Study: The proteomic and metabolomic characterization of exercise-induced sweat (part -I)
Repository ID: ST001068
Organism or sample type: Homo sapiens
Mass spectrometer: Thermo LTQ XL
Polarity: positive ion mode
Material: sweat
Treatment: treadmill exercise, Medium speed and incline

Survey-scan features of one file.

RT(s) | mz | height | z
470 | 186.881 | 1.9e5 | -
470 | 251.185 | 1.4e5 | -
471 | 115.086 | 1.4e5 | -
472 | 86.096 | 1.4e5 | -
477 | 90.091 | 1.7e5 | -
481 | 251.185 | 1.9e5 | -
483 | 251.184 | 1.7e5 | -
486 | 251.184 | 1.5e5 | -
486 | 90.091 | 1.4e5 | -
487 | 195.122 | 2.2e5 | -
488 | 186.869 | 1.9e5 | -
489 | 124.087 | 1.4e5 | -
490 | 116.070 | 1.4e5 | -
492 | 75.100 | 2.4e5 | -
494 | 116.070 | 1.6e5 | -
495 | 90.055 | 1.5e5 | -
495 | 73.076 | 1.4e5 | -
496 | 87.091 | 1.6e5 | -
496 | 195.122 | 2.1e5 | -
497 | 90.055 | 1.7e5 | -
499 | 186.875 | 1.9e5 | -
499 | 251.185 | 1.5e5 | -
500 | 151.035 | 5.2e5 | -
503 | 186.857 | 1.4e5 | -
505 | 75.100 | 1.8e5 | -
506 | 251.185 | 1.9e5 | -
506 | 124.087 | 1.3e5 | -
508 | 74.060 | 2.3e5 | -
509 | 251.186 | 1.3e5 | -
513 | 251.184 | 1.6e5 | -
513 | 90.091 | 1.3e5 | -
513 | 186.867 | 1.9e5 | -
514 | 87.091 | 1.9e5 | -
516 | 251.185 | 1.6e5 | -
517 | 75.100 | 1.7e5 | -
518 | 195.122 | 2.1e5 | -
518 | 251.185 | 1.3e5 | -
520 | 186.850 | 1.4e5 | -
520 | 251.185 | 1.4e5 | -
521 | 186.875 | 1.8e5 | -
522 | 195.123 | 2.3e5 | -
523 | 186.871 | 2.2e5 | -
525 | 195.122 | 2.4e5 | -
528 | 75.099 | 1.9e5 | -
528 | 251.185 | 1.4e5 | -
528 | 124.087 | 1.3e5 | -
529 | 186.875 | 1.6e5 | -
530 | 87.091 | 2.2e5 | -
530 | 116.070 | 1.5e5 | -
533 | 195.122 | 2.5e5 | -
533 | 251.185 | 1.7e5 | -
536 | 74.060 | 2.5e5 | -
536 | 116.070 | 2.0e5 | -
537 | 251.184 | 1.5e5 | -
538 | 75.100 | 1.9e5 | -
538 | 124.087 | 1.3e5 | -
540 | 186.882 | 2.0e5 | -
544 | 87.091 | 2.1e5 | -
545 | 186.859 | 1.6e5 | -
547 | 116.070 | 1.5e5 | -
550 | 186.873 | 1.8e5 | -
553 | 186.874 | 1.9e5 | -
555 | 251.185 | 1.7e5 | -
555 | 90.091 | 1.6e5 | -
556 | 186.868 | 2.4e5 | -
557 | 75.100 | 1.7e5 | -
558 | 87.091 | 2.4e5 | -
558 | 124.086 | 1.4e5 | -
560 | 90.055 | 2.1e5 | -
564 | 90.055 | 2.3e5 | -
564 | 186.882 | 2.2e5 | -
566 | 251.184 | 2.2e5 | -
568 | 195.122 | 2.1e5 | -
570 | 251.185 | 2.3e5 | -
573 | 87.091 | 2.2e5 | -
573 | 75.100 | 1.9e5 | -
574 | 186.870 | 2.2e5 | -
575 | 116.070 | 1.5e5 | -
575 | 195.122 | 2.1e5 | -
576 | 251.185 | 1.7e5 | -
577 | 75.100 | 1.5e5 | -
578 | 116.070 | 1.6e5 | -
580 | 195.122 | 2.2e5 | -
580 | 90.055 | 2.2e5 | -
582 | 75.100 | 2.1e5 | -
583 | 186.873 | 2.0e5 | -
584 | 75.099 | 1.8e5 | -
585 | 195.123 | 2.2e5 | -
585 | 186.858 | 2.1e5 | -
586 | 87.091 | 1.8e5 | -
586 | 251.184 | 1.8e5 | -
587 | 90.055 | 2.1e5 | -
587 | 186.886 | 1.9e5 | -
587 | 186.866 | 1.8e5 | -
589 | 90.055 | 2.3e5 | -
590 | 75.100 | 1.6e5 | -
593 | 100.112 | 8.4e5 | -
594 | 116.071 | 1.3e5 | -
595 | 186.878 | 1.9e5 | -
596 | 251.185 | 1.5e5 | -
